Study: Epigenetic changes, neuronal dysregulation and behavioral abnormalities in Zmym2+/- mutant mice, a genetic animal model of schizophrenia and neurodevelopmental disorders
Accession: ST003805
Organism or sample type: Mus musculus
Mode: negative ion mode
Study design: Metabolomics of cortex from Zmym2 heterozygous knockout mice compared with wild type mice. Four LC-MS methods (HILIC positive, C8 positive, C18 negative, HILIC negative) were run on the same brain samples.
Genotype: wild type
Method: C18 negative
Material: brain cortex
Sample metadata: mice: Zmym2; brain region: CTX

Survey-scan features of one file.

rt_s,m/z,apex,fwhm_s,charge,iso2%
211,146.962,3.6e5,2,-,-
214,129.976,4.3e5,66,-,-
214,146.962,3.5e5,3,-,-
215,88.988,8.9e5,3,-,-
215,98.956,8.4e5,5,-,-
215,122.976,6.9e5,7,-,-
216,98.956,8.1e5,1,-,-
216,146.962,3.7e5,3,-,-
216,112.986,1.0e6,9,-,-
218,98.956,8.4e5,3,-,-
218,122.976,6.5e5,5,-,-
218,78.959,4.0e5,4,-,-
219,146.962,3.6e5,2,-,-
220,103.920,7.4e5,7,-,-
221,98.956,8.4e5,2,-,-
221,180.912,4.6e5,401,-,-
222,146.962,3.7e5,3,-,-
223,146.962,3.5e5,2,-,-
224,112.986,1.0e6,7,-,-
224,88.988,8.5e5,2,-,-
224,140.986,7.7e5,12,-,-
225,122.976,6.8e5,3,-,-
228,146.962,4.0e5,1,-,-
228,98.956,9.0e5,9,-,-
228,103.920,7.2e5,16,-,-
228,87.925,7.0e5,32,-,-
229,88.988,8.7e5,24,-,-
230,122.976,6.4e5,5,-,-
230,146.962,3.4e5,3,-,-
230,112.986,9.4e5,3,-,-
230,236.971,3.8e5,531,-,-
231,98.956,8.0e5,3,-,-
234,98.956,8.2e5,1,-,-
234,146.962,3.6e5,5,-,-
236,122.976,6.0e5,2,-,-
236,98.956,7.9e5,3,-,-
236,140.986,7.1e5,8,-,-
239,98.956,8.8e5,4,-,-
239,146.962,3.5e5,2,-,-
239,122.976,6.1e5,3,-,-
241,122.976,6.6e5,2,-,-
241,78.959,3.7e5,4,-,-
242,146.962,3.5e5,5,-,-
242,140.986,7.3e5,9,-,-
242,112.986,9.5e5,2,-,-
244,138.970,3.6e5,30,-,-
244,98.956,8.7e5,2,-,-
246,146.962,3.5e5,1,-,-
248,98.956,8.5e5,4,-,-
249,98.956,8.4e5,1,-,-
250,88.988,8.8e5,12,-,-
250,78.959,3.7e5,27,-,-
251,112.986,1.0e6,8,1,-
251,140.986,7.3e5,12,-,-
251,122.976,6.5e5,4,-,-
251,164.947,3.3e5,420,-,-
252,98.956,8.8e5,3,-,-
252,112.986,9.0e5,2,1,-
254,98.956,8.3e5,2,-,-
254,103.920,7.2e5,4,-,-
255,122.976,6.5e5,3,-,-
256,89.024,1.5e6,31,-,-
256,98.956,8.8e5,3,-,-
256,87.925,6.7e5,18,-,-
256,103.920,6.7e5,3,-,-
256,146.962,3.4e5,10,-,-
257,122.976,6.7e5,1,-,-
257,112.986,9.4e5,2,-,-
259,98.956,8.0e5,3,-,-
259,103.920,6.3e5,2,-,-
260,122.976,6.3e5,3,-,-
261,103.920,6.5e5,2,-,-
262,98.956,8.0e5,2,-,-
262,122.976,6.7e5,2,-,-
262,88.988,9.0e5,7,-,-
263,146.962,3.3e5,2,-,-
263,103.920,6.5e5,3,-,-
264,98.956,8.7e5,5,-,-
265,122.976,6.4e5,2,-,-
265,146.962,3.6e5,3,-,-
266,112.986,9.9e5,9,-,-
268,146.962,3.7e5,4,-,-
269,98.956,7.6e5,2,-,-
270,112.986,9.7e5,3,-,-
270,98.956,7.0e5,1,-,-
272,98.956,7.9e5,2,-,-
273,112.986,1.1e6,3,1,-
273,122.976,7.2e5,7,-,-
273,103.920,7.1e5,12,-,-
273,208.936,4.5e5,332,-,-
273,146.962,3.8e5,3,-,-
274,138.970,3.6e5,25,-,-
275,98.956,8.1e5,2,-,-
275,140.986,7.5e5,18,-,-
275,78.959,3.4e5,28,-,-
276,98.956,7.9e5,3,-,-
276,146.962,3.5e5,7,-,-
277,103.920,6.4e5,9,-,-
279,122.976,6.6e5,2,-,-
281,98.956,7.6e5,4,-,-
